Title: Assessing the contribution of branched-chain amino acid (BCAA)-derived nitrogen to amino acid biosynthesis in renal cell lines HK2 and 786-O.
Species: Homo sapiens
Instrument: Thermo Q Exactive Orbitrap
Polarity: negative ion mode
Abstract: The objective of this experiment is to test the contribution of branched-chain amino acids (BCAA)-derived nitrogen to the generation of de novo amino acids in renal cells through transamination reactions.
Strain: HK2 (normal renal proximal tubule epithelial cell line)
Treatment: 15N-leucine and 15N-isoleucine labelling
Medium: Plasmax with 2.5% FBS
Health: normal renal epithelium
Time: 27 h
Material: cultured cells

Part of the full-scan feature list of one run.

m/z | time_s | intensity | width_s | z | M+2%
334.896 | 132 | 2.6e5 | 47 | - | -
76.970 | 132 | 1.9e5 | 34 | - | -
149.968 | 132 | 1.7e5 | 23 | - | -
219.186 | 132 | 9.5e4 | 24 | - | -
183.102 | 132 | 6.2e4 | 16 | - | -
100.040 | 132 | 5.9e4 | 11 | - | -
154.942 | 132 | 5.6e4 | 9 | - | -
96.977 | 133 | 1.8e5 | 19 | - | -
194.049 | 133 | 1.1e5 | 13 | - | -
207.829 | 133 | 9.1e4 | 24 | - | -
75.015 | 135 | 9.2e4 | 11 | - | -
125.900 | 136 | 2.1e5 | 8 | - | -
162.902 | 137 | 1.5e5 | 23 | - | -
164.899 | 137 | 1.2e5 | 24 | - | -
313.930 | 137 | 1.1e5 | 26 | - | -
310.877 | 137 | 6.5e4 | 25 | - | -
228.931 | 138 | 4.5e5 | 48 | - | -
84.009 | 138 | 4.1e5 | 34 | - | -
145.123 | 138 | 2.4e5 | 101 | - | -
186.973 | 138 | 1.1e5 | 30 | - | -
272.921 | 138 | 5.6e4 | 14 | - | -
76.012 | 140 | 7.1e5 | 6 | - | -
162.960 | 140 | 3.5e5 | 48 | - | -
85.029 | 140 | 2.6e5 | 21 | - | -
206.949 | 140 | 1.1e5 | 47 | - | -
440.859 | 140 | 6.0e4 | 29 | - | -
244.170 | 141 | 1.0e5 | 24 | - | -
244.905 | 142 | 5.8e4 | 15 | - | -
294.903 | 143 | 2.4e5 | 47 | - | -
312.914 | 143 | 1.1e5 | 40 | - | -
103.999 | 145 | 5.2e5 | 32 | - | -
107.934 | 145 | 3.0e5 | 63 | - | -
249.781 | 145 | 8.1e4 | 10 | - | -
105.936 | 146 | 6.3e5 | 10 | - | -
138.019 | 146 | 6.1e5 | 25 | 1 | -
125.900 | 146 | 2.1e5 | 13 | - | -
249.170 | 146 | 1.3e5 | 30 | - | -
92.021 | 147 | 1.8e5 | 21 | - | -
192.981 | 147 | 6.6e4 | 8 | - | -
219.186 | 149 | 9.9e4 | 15 | - | -
155.107 | 149 | 7.9e4 | 30 | - | -
258.781 | 149 | 6.9e4 | 15 | - | -
116.934 | 150 | 3.5e5 | 10 | - | -
212.834 | 150 | 3.0e5 | 28 | - | -
194.868 | 151 | 4.7e5 | 42 | - | -
196.866 | 151 | 4.0e5 | 42 | - | -
135.971 | 151 | 2.5e5 | 25 | - | -
216.830 | 151 | 1.4e5 | 29 | - | -
256.236 | 151 | 1.0e5 | 23 | - | -
284.267 | 151 | 7.8e4 | 14 | - | -
112.985 | 151 | 7.2e4 | 46 | - | -
99.081 | 151 | 6.7e4 | 8 | - | -
337.905 | 151 | 6.2e4 | 10 | - | -
294.764 | 151 | 6.2e4 | 11 | - | -
116.928 | 152 | 7.2e5 | 31 | - | -
174.059 | 152 | 2.2e5 | 10 | - | -
198.864 | 152 | 9.9e4 | 24 | - | -
524.277 | 152 | 7.8e4 | 8 | - | -
214.070 | 152 | 7.0e4 | 14 | - | -
292.767 | 152 | 5.6e4 | 11 | - | -
165.092 | 152 | 5.6e4 | 6 | - | -
188.939 | 154 | 1.8e5 | 49 | - | -
210.051 | 154 | 1.3e5 | 19 | - | -
203.868 | 154 | 1.2e5 | 14 | - | -
205.867 | 154 | 1.1e5 | 10 | - | -
238.108 | 154 | 9.5e4 | 20 | - | -
94.030 | 154 | 8.1e4 | 23 | - | -
235.121 | 154 | 7.4e4 | 11 | - | -
198.954 | 154 | 6.8e4 | 8 | - | -
105.055 | 154 | 5.9e4 | 14 | - | -
114.936 | 155 | 1.0e6 | 14 | - | -
116.934 | 155 | 4.5e5 | 6 | - | -
478.293 | 155 | 2.8e5 | 8 | - | -
260.128 | 155 | 1.6e5 | 11 | 1 | -
130.931 | 155 | 1.2e5 | 11 | - | -
177.092 | 155 | 1.2e5 | 39 | - | -
129.019 | 155 | 1.0e5 | 18 | - | -
154.087 | 156 | 6.4e5 | 13 | 1 | -
231.080 | 156 | 5.3e5 | 6 | - | -
115.040 | 156 | 4.5e5 | 14 | - | -
281.248 | 156 | 4.0e5 | 25 | - | -
133.991 | 156 | 2.5e5 | 6 | - | -
597.303 | 156 | 2.2e5 | 6 | - | -
556.324 | 156 | 1.8e5 | 6 | - | -
500.278 | 156 | 1.5e5 | 8 | - | -
157.050 | 156 | 1.5e5 | 10 | - | -
152.986 | 156 | 1.4e5 | 10 | - | -
436.283 | 156 | 1.2e5 | 6 | - | -
397.197 | 156 | 1.2e5 | 6 | - | -
196.024 | 156 | 1.0e5 | 4 | - | -
152.071 | 156 | 9.0e4 | 14 | - | -
421.213 | 157 | 9.0e5 | 4 | - | -
267.064 | 157 | 5.9e5 | 7 | - | -
245.056 | 157 | 5.8e5 | 6 | - | -
138.086 | 157 | 5.0e5 | 5 | - | -
124.991 | 157 | 4.5e5 | 4 | - | -
125.900 | 157 | 3.7e5 | 14 | - | -
134.047 | 157 | 3.1e5 | 4 | - | -
223.074 | 157 | 3.1e5 | 7 | - | -
388.146 | 157 | 2.9e5 | 5 | - | -
135.045 | 157 | 2.9e5 | 159 | - | -
189.076 | 157 | 2.0e5 | 5 | - | -
272.014 | 157 | 1.2e5 | 5 | - | -
131.071 | 157 | 9.5e4 | 7 | - | -
226.108 | 157 | 9.3e4 | 9 | - | -
213.149 | 157 | 8.0e4 | 10 | - | -
163.112 | 157 | 6.6e4 | 7 | - | -
159.102 | 157 | 5.9e4 | 9 | - | -
194.048 | 159 | 9.0e5 | 5 | - | -
448.364 | 159 | 8.7e5 | 6 | 1 | -
153.071 | 159 | 8.5e5 | 6 | - | -
129.092 | 159 | 6.5e5 | 29 | - | -
85.029 | 159 | 6.3e5 | 7 | - | -
402.192 | 159 | 6.0e5 | 6 | 1 | -
146.028 | 159 | 4.8e5 | 5 | - | -
117.055 | 159 | 3.5e5 | 6 | - | -
240.103 | 159 | 3.4e5 | 5 | - | -
192.033 | 159 | 3.1e5 | 5 | - | -
80.965 | 159 | 2.9e5 | 9 | - | -
178.051 | 159 | 2.8e5 | 5 | - | -
181.069 | 159 | 2.8e5 | 5 | - | -
126.061 | 159 | 2.7e5 | 5 | - | -
273.083 | 159 | 2.4e5 | 6 | - | -
134.995 | 159 | 2.3e5 | 4 | - | -
143.071 | 159 | 2.3e5 | 9 | - | -
136.070 | 159 | 2.3e5 | 5 | - | -
411.135 | 159 | 2.3e5 | 5 | - | -
191.082 | 159 | 2.0e5 | 5 | - | -
169.061 | 159 | 1.9e5 | 5 | - | -
170.082 | 159 | 1.8e5 | 6 | - | -
135.987 | 159 | 1.4e5 | 5 | - | -
117.996 | 159 | 7.7e4 | 4 | - | -
394.169 | 159 | 7.3e4 | 5 | - | -
134.865 | 159 | 6.9e4 | 7 | - | -
162.023 | 160 | 6.7e5 | 6 | - | -
137.035 | 160 | 6.5e5 | 7 | - | -
213.011 | 160 | 3.7e5 | 7 | - | -
93.046 | 160 | 1.6e5 | 4 | - | -
132.867 | 160 | 1.3e5 | 14 | - | -
173.045 | 160 | 7.7e4 | 11 | - | -
143.035 | 160 | 7.0e4 | 10 | - | -
268.059 | 161 | 7.2e5 | 10 | - | -
454.316 | 161 | 2.6e5 | 11 | 1 | -
435.024 | 161 | 1.9e5 | 11 | - | -
351.020 | 161 | 1.9e5 | 6 | - | -
311.028 | 161 | 1.8e5 | 13 | - | -
416.992 | 161 | 1.0e5 | 8 | - | -
356.040 | 161 | 8.0e4 | 9 | - | -
289.046 | 161 | 6.7e4 | 7 | - | -
378.241 | 161 | 5.7e4 | 6 | - | -
117.055 | 162 | 8.2e4 | 8 | - | -
129.092 | 164 | 5.7e5 | 6 | - | -
85.029 | 164 | 3.2e5 | 7 | - | -
80.012 | 164 | 1.9e5 | 208 | - | -
194.081 | 164 | 7.8e4 | 8 | - | -
121.066 | 164 | 7.7e4 | 6 | - | -
456.984 | 164 | 6.0e4 | 6 | - | -
89.024 | 165 | 5.2e5 | 8 | - | -
116.928 | 165 | 5.1e5 | 10 | - | -
112.040 | 165 | 8.7e4 | 8 | - | -
87.008 | 166 | 9.6e5 | 17 | - | -
138.019 | 166 | 5.3e5 | 9 | - | -
170.996 | 171 | 3.8e5 | 37 | - | -
426.285 | 171 | 3.3e5 | 23 | 1 | -
110.975 | 171 | 1.9e5 | 9 | - | -
146.082 | 171 | 1.8e5 | 12 | - | -
322.076 | 171 | 1.8e5 | 16 | - | -
300.027 | 171 | 1.6e5 | 10 | - | -
88.040 | 171 | 1.5e5 | 10 | - | -
262.067 | 171 | 1.3e5 | 17 | - | -
368.031 | 171 | 8.3e4 | 13 | - | -
301.071 | 171 | 7.4e4 | 180 | - | -
318.028 | 171 | 7.1e4 | 9 | - | -
116.959 | 171 | 7.0e4 | 198 | - | -
200.002 | 171 | 6.1e4 | 13 | - | -
281.098 | 173 | 7.6e5 | 10 | 1 | -
105.936 | 173 | 6.3e5 | 82 | - | -
437.213 | 173 | 5.1e5 | 9 | 1 | -
189.033 | 173 | 4.7e5 | 12 | 1 | 7
240.085 | 173 | 4.0e5 | 12 | - | -
392.068 | 173 | 3.6e5 | 13 | 1 | -
132.012 | 173 | 2.4e5 | 10 | - | -
303.080 | 173 | 2.0e5 | 10 | - | -
298.029 | 173 | 1.7e5 | 10 | - | -
219.101 | 173 | 8.1e4 | 12 | - | -
76.970 | 174 | 2.0e5 | 12 | - | -
155.046 | 174 | 9.6e4 | 12 | - | -
470.044 | 174 | 5.9e4 | 12 | - | -
292.140 | 174 | 5.8e4 | 10 | - | -
305.977 | 174 | 5.6e4 | 16 | - | -
80.965 | 175 | 1.6e5 | 21 | - | -
346.049 | 175 | 8.5e4 | 12 | - | -
85.029 | 177 | 2.8e5 | 12 | - | -
110.975 | 177 | 2.4e5 | 9 | - | -
452.013 | 177 | 5.6e4 | 12 | - | -
129.092 | 178 | 6.0e5 | 31 | - | -
138.019 | 178 | 5.4e5 | 13 | - | -
130.051 | 178 | 4.8e5 | 17 | 1 | -
96.977 | 178 | 2.0e5 | 14 | - | -
195.905 | 178 | 1.1e5 | 45 | - | -
221.149 | 178 | 8.2e4 | 192 | - | -
332.859 | 178 | 6.8e4 | 33 | - | -
128.035 | 179 | 4.3e5 | 12 | - | -
76.970 | 179 | 2.1e5 | 5 | - | -
78.919 | 179 | 1.2e5 | 21 | - | -
268.924 | 179 | 8.0e4 | 67 | - | -
116.928 | 181 | 5.1e5 | 8 | - | -
243.080 | 182 | 3.2e5 | 17 | 1 | -
144.030 | 182 | 7.7e4 | 21 | - | -
148.007 | 182 | 6.4e4 | 18 | - | -
82.954 | 183 | 2.9e5 | 8 | - | -
252.883 | 183 | 1.3e5 | 36 | - | -
140.978 | 183 | 9.5e4 | 184 | - | -
105.055 | 183 | 5.6e4 | 30 | - | -
166.017 | 184 | 3.5e5 | 18 | 1 | -
76.970 | 184 | 1.9e5 | 8 | - | -
190.071 | 186 | 2.1e5 | 17 | - | -
207.829 | 186 | 8.8e4 | 158 | - | -
167.931 | 187 | 1.6e5 | 17 | - | -
254.881 | 187 | 1.5e5 | 37 | - | -
216.087 | 187 | 1.3e5 | 18 | - | -
84.951 | 187 | 1.2e5 | 12 | - | -
163.061 | 187 | 1.1e5 | 46 | - | -
310.901 | 187 | 8.8e4 | 33 | - | -
234.921 | 187 | 7.1e4 | 34 | - | -
138.019 | 188 | 5.3e5 | 6 | - | -
82.954 | 188 | 3.7e5 | 10 | - | -
334.896 | 188 | 2.5e5 | 41 | - | -
256.919 | 188 | 7.9e4 | 18 | - | -
103.999 | 190 | 4.7e5 | 13 | - | -
197.031 | 190 | 4.3e5 | 34 | - | -
173.957 | 190 | 2.8e5 | 39 | - | -
232.924 | 191 | 5.6e5 | 36 | - | -
116.928 | 191 | 4.9e5 | 9 | - | -
85.029 | 191 | 2.8e5 | 17 | - | -
90.971 | 191 | 2.8e5 | 55 | - | -
96.960 | 191 | 2.2e5 | 5 | - | -
134.047 | 191 | 2.0e5 | 24 | - | -
294.903 | 191 | 1.8e5 | 50 | - | -
206.949 | 191 | 9.8e4 | 187 | - | -
92.025 | 191 | 7.6e4 | 222 | - | -
116.035 | 192 | 2.8e5 | 17 | - | -
103.999 | 193 | 5.0e5 | 12 | - | -
188.939 | 193 | 1.6e5 | 188 | - | -
400.867 | 193 | 1.5e5 | 40 | - | -
181.050 | 195 | 2.3e5 | 18 | - | -
180.066 | 195 | 6.3e4 | 167 | - | -
343.072 | 195 | 5.6e4 | 19 | - | -
312.914 | 196 | 1.0e5 | 78 | - | -
122.033 | 196 | 7.1e4 | 206 | - | -
155.946 | 196 | 5.8e4 | 37 | - | -
89.021 | 197 | 1.2e5 | 18 | 1 | -
222.914 | 197 | 6.5e4 | 72 | - | -
186.045 | 199 | 1.9e5 | 15 | - | -
233.924 | 199 | 9.4e4 | 35 | - | -
117.928 | 199 | 6.6e4 | 40 | - | -
157.123 | 200 | 1.0e6 | 34 | - | -
187.041 | 200 | 7.7e5 | 14 | - | -
76.970 | 200 | 2.0e5 | 27 | - | -
164.035 | 200 | 1.4e5 | 39 | - | -
93.019 | 200 | 1.1e5 | 204 | - | -
94.030 | 200 | 1.1e5 | 26 | - | -
202.072 | 200 | 6.3e4 | 11 | - | -
192.997 | 200 | 6.0e4 | 17 | - | -
273.882 | 200 | 5.6e4 | 9 | - | -
115.040 | 201 | 1.8e5 | 18 | - | -
158.959 | 201 | 7.5e4 | 15 | - | -
156.963 | 202 | 8.9e5 | 15 | - | -
228.931 | 202 | 4.1e5 | 133 | - | -
166.957 | 202 | 1.0e5 | 183 | - | -
89.015 | 202 | 8.1e4 | 11 | - | -
89.032 | 202 | 7.0e4 | 15 | - | -
89.022 | 204 | 1.1e5 | 10 | - | -
162.960 | 205 | 3.1e5 | 180 | - | -
129.092 | 206 | 6.4e5 | 19 | - | -
140.968 | 206 | 1.0e5 | 14 | - | -
96.977 | 207 | 2.2e5 | 32 | - | -
115.003 | 209 | 2.3e5 | 20 | - | -
213.185 | 209 | 6.1e4 | 46 | - | -
208.118 | 210 | 1.9e5 | 17 | - | -
101.981 | 210 | 1.1e5 | 19 | - | -
115.003 | 215 | 2.2e5 | 5 | - | -
140.010 | 215 | 1.3e5 | 18 | - | -
313.930 | 216 | 3.2e5 | 58 | - | -
117.038 | 216 | 6.4e4 | 10 | - | -
129.092 | 218 | 5.8e5 | 18 | - | -
201.012 | 218 | 1.0e5 | 22 | - | -
235.072 | 218 | 7.6e4 | 13 | - | -
249.049 | 219 | 5.0e5 | 13 | 1 | -
115.003 | 219 | 2.6e5 | 8 | - | -
306.057 | 219 | 1.4e5 | 13 | - | -
94.993 | 219 | 5.8e4 | 14 | - | -
235.953 | 220 | 5.6e5 | 36 | - | -
84.009 | 220 | 3.7e5 | 37 | - | -
103.999 | 220 | 2.9e5 | 16 | - | -
338.036 | 220 | 2.2e5 | 15 | 1 | -
351.132 | 220 | 2.0e5 | 13 | 1 | -
204.063 | 220 | 1.8e5 | 18 | - | -
147.045 | 220 | 1.4e5 | 5 | - | -
248.053 | 220 | 1.2e5 | 18 | - | -
215.837 | 220 | 8.4e4 | 24 | - | -
239.039 | 220 | 7.3e4 | 15 | - | -
375.999 | 220 | 7.3e4 | 14 | - | -
310.028 | 220 | 7.0e4 | 12 | - | -
236.952 | 220 | 6.8e4 | 27 | - | -
135.066 | 222 | 6.4e5 | 13 | 1 | -
85.029 | 222 | 3.1e5 | 30 | - | -
481.963 | 222 | 5.9e4 | 15 | - | -
415.992 | 222 | 5.8e4 | 14 | - | -
111.020 | 223 | 4.3e5 | 8 | - | -
76.970 | 223 | 1.9e5 | 9 | - | -
315.096 | 223 | 8.7e4 | 14 | - | -
290.000 | 223 | 5.8e4 | 19 | - | -
91.040 | 224 | 1.3e5 | 23 | - | -
314.930 | 224 | 6.0e4 | 40 | - | -
90.971 | 226 | 2.7e5 | 23 | - | -
84.009 | 227 | 3.6e5 | 13 | - | -
115.003 | 227 | 2.6e5 | 19 | - | -
213.012 | 228 | 2.5e5 | 23 | - | -
131.084 | 228 | 2.0e5 | 8 | - | -
126.905 | 228 | 1.4e5 | 19 | - | -
190.009 | 229 | 8.0e4 | 24 | - | -
239.987 | 231 | 7.1e4 | 19 | - | -
112.015 | 231 | 6.1e4 | 28 | - | -
279.059 | 231 | 5.9e4 | 18 | - | -
89.024 | 233 | 7.3e5 | 20 | - | -
116.928 | 233 | 4.3e5 | 16 | - | -
302.000 | 233 | 2.8e5 | 23 | - | -
150.017 | 233 | 2.6e5 | 20 | - | -
112.017 | 233 | 1.5e5 | 22 | - | -
128.040 | 233 | 6.8e4 | 22 | - | -
255.981 | 233 | 6.5e4 | 22 | - | -
212.017 | 233 | 5.9e4 | 20 | - | -
155.009 | 235 | 8.5e5 | 20 | - | -
129.032 | 235 | 6.3e5 | 22 | 1 | -
103.999 | 235 | 3.4e5 | 10 | - | -
156.007 | 235 | 2.3e5 | 19 | - | -
128.030 | 235 | 6.7e4 | 27 | - | -
330.861 | 235 | 5.8e4 | 31 | - | -
111.020 | 236 | 6.8e5 | 20 | - | -
224.762 | 236 | 2.3e5 | 46 | - | -
140.986 | 236 | 1.3e5 | 20 | - | -
244.170 | 236 | 6.4e4 | 89 | - | -
220.766 | 237 | 1.3e5 | 37 | - | -
193.071 | 237 | 1.2e5 | 14 | - | -
149.060 | 237 | 6.7e4 | 201 | - | -
129.092 | 238 | 6.2e5 | 18 | 1 | -
103.999 | 238 | 3.6e5 | 13 | - | -
222.764 | 238 | 3.1e5 | 48 | - | -
183.974 | 238 | 8.1e4 | 19 | - | -
235.082 | 240 | 7.7e4 | 19 | - | -
94.993 | 240 | 5.7e4 | 9 | - | -
76.970 | 241 | 2.1e5 | 22 | - | -
78.919 | 241 | 1.3e5 | 60 | - | -
115.040 | 242 | 2.0e5 | 13 | - | -
116.928 | 243 | 4.9e5 | 10 | - | -
178.815 | 243 | 4.2e5 | 61 | - | -
176.817 | 243 | 2.6e5 | 56 | - | -
180.812 | 243 | 1.8e5 | 64 | - | -
144.030 | 243 | 8.2e4 | 32 | - | -
123.971 | 243 | 6.3e4 | 19 | - | -
208.028 | 245 | 4.1e5 | 24 | 1 | -
199.133 | 245 | 5.6e4 | 210 | - | -
129.092 | 246 | 6.1e5 | 8 | - | -
105.936 | 246 | 6.0e5 | 23 | - | -
219.164 | 246 | 9.4e4 | 213 | - | -
103.015 | 246 | 8.2e4 | 15 | - | -
94.993 | 247 | 6.4e4 | 15 | - | -
146.039 | 247 | 6.2e4 | 8 | - | -
98.024 | 248 | 3.8e5 | 23 | - | -
172.142 | 248 | 7.2e4 | 224 | - | -
195.044 | 248 | 6.3e4 | 27 | - | -
116.928 | 250 | 4.8e5 | 14 | - | -
284.160 | 250 | 1.8e5 | 15 | - | -
285.157 | 250 | 1.0e5 | 13 | - | -
397.988 | 250 | 8.3e4 | 28 | - | -
138.019 | 251 | 5.6e5 | 52 | - | -
170.996 | 251 | 4.7e5 | 32 | - | -
171.076 | 251 | 1.3e5 | 41 | - | -
98.024 | 252 | 4.5e5 | 9 | 1 | -
320.010 | 252 | 3.9e5 | 28 | - | -
76.970 | 252 | 2.4e5 | 9 | - | -
187.072 | 252 | 1.4e5 | 27 | - | -
300.119 | 252 | 5.7e4 | 15 | - | -
132.867 | 253 | 1.6e5 | 53 | - | -
215.066 | 253 | 8.9e4 | 41 | - | -
129.019 | 253 | 8.8e4 | 88 | - | -
146.039 | 253 | 7.5e4 | 10 | - | -
96.977 | 255 | 2.5e5 | 79 | - | -
168.027 | 255 | 1.6e5 | 27 | - | -
104.035 | 255 | 1.5e5 | 28 | - | -
227.071 | 255 | 5.6e4 | 38 | - | -
231.023 | 256 | 5.0e5 | 29 | - | -
124.991 | 256 | 3.5e5 | 23 | - | -
202.108 | 256 | 1.4e5 | 19 | - | -
134.864 | 256 | 1.3e5 | 47 | - | -
148.050 | 256 | 1.0e5 | 27 | - | -
210.043 | 256 | 8.2e4 | 27 | - | -
348.090 | 256 | 7.7e4 | 20 | - | -
127.040 | 256 | 6.2e4 | 174 | - | -
